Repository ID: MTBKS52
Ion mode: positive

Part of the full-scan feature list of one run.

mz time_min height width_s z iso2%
244.982 1.48 2.3e1 4 - -
125.026 1.49 8.0e1 2 - -
222.057 1.49 5.8e1 5 1 14
420.996 1.49 4.9e1 3 - -
243.983 1.49 3.0e1 4 - -
123.008 1.49 2.9e1 3 - -
187.021 1.49 2.6e1 4 - -
189.038 1.50 2.5e1 9 - -
193.032 1.50 2.5e1 3 - -
203.053 1.50 1.4e1 4 - -
157.011 1.51 8.2e1 5 - -
147.030 1.51 5.9e1 3 - -
189.120 1.51 4.9e1 3 - -
568.093 1.51 3.3e1 4 - -
293.564 1.51 2.6e1 3 - -
436.961 1.51 1.7e1 5 - -
175.112 1.51 1.7e1 4 - -
440.957 1.51 7.7e1 5 - -
215.008 1.51 7.2e1 3 - -
407.004 1.51 6.0e1 3 - -
406.124 1.51 5.9e1 5 - -
391.961 1.51 3.7e1 4 - -
392.958 1.51 1.9e1 6 - -
675.117 1.51 1.7e1 5 - -
406.119 1.52 6.4e1 5 - -
263.947 1.52 3.1e1 5 - -
314.956 1.52 3.0e1 4 - -
116.075 1.52 1.9e1 6 - -
187.104 1.53 3.7e1 5 - -
335.926 1.53 2.6e1 3 - -
113.966 1.53 1.9e1 3 - -
158.961 1.56 2.3e1 4 - -
263.007 1.56 1.9e1 2 - -
166.076 1.57 1.6e1 8 - -
153.043 1.59 1.7e1 7 - -
127.041 1.59 1.5e1 6 - -
113.969 1.60 2.7e1 11 - -
211.962 1.61 2.3e1 4 - -
104.111 1.62 3.1e1 17 - -
322.073 1.62 3.0e1 3 - -
148.056 1.62 2.0e1 4 - -
228.965 1.64 4.1e1 6 - -
143.036 1.66 1.5e1 6 - -
182.077 1.68 4.6e1 5 - -
130.971 1.68 2.2e1 8 - -
130.966 1.69 2.2e1 14 - -
292.119 1.70 1.8e1 4 - -
113.033 1.72 1.7e1 6 - -
381.047 1.73 2.3e1 4 - -
128.957 1.73 2.1e1 14 - -
158.961 1.74 3.8e1 14 - -
186.955 1.75 1.5e1 5 - -
141.959 1.76 5.3e1 7 - -
128.953 1.76 2.5e1 10 - -
348.049 1.77 3.3e1 4 - -
143.962 1.77 1.9e1 4 - -
148.059 1.78 2.0e1 9 - -
313.557 1.79 2.3e1 3 - -
190.069 1.79 1.4e1 3 - -
130.053 1.80 8.2e1 5 - -
514.086 1.80 7.8e1 4 - -
141.962 1.80 4.6e1 6 - -
385.061 1.80 4.2e1 3 - -
696.027 1.80 3.3e1 3 - -
308.080 1.80 2.4e1 3 - -
330.043 1.81 4.9e1 6 - -
337.071 1.81 2.5e1 2 - -
158.006 1.81 1.6e1 9 - -
688.070 1.81 1.5e1 4 - -
113.969 1.83 3.2e1 7 - -
205.032 1.83 1.6e1 3 - -
381.067 1.84 1.7e1 3 - -
229.148 1.86 7.7e1 5 - -
147.042 1.86 7.7e1 6 - -
119.050 1.86 4.6e1 3 - -
275.004 1.86 3.1e1 4 - -
137.082 1.86 2.6e1 5 - -
566.163 1.86 1.6e1 3 - -
119.053 1.87 5.0e1 4 - -
130.053 1.87 4.6e1 5 - -
189.954 1.87 3.7e1 7 - -
290.967 1.87 3.3e1 3 - -
538.079 1.87 2.4e1 4 - -
241.148 1.88 7.5e1 10 - -
166.057 1.88 6.9e1 4 - -
484.086 1.88 6.6e1 4 - -
614.125 1.88 6.6e1 3 - -
289.959 1.88 6.5e1 5 - -
355.058 1.88 5.2e1 4 - -
219.128 1.88 3.1e1 3 - -
308.071 1.89 6.8e1 5 - -
666.008 1.89 2.8e1 4 - -
213.977 1.89 2.8e1 4 - -
170.042 1.91 7.6e1 4 - -
241.144 1.91 7.1e1 7 - -
247.121 1.91 4.3e1 4 - -
260.156 1.91 3.5e1 4 - -
233.141 1.92 2.9e1 3 - -
142.049 1.92 2.7e1 4 - -
169.011 1.93 6.1e1 3 - -
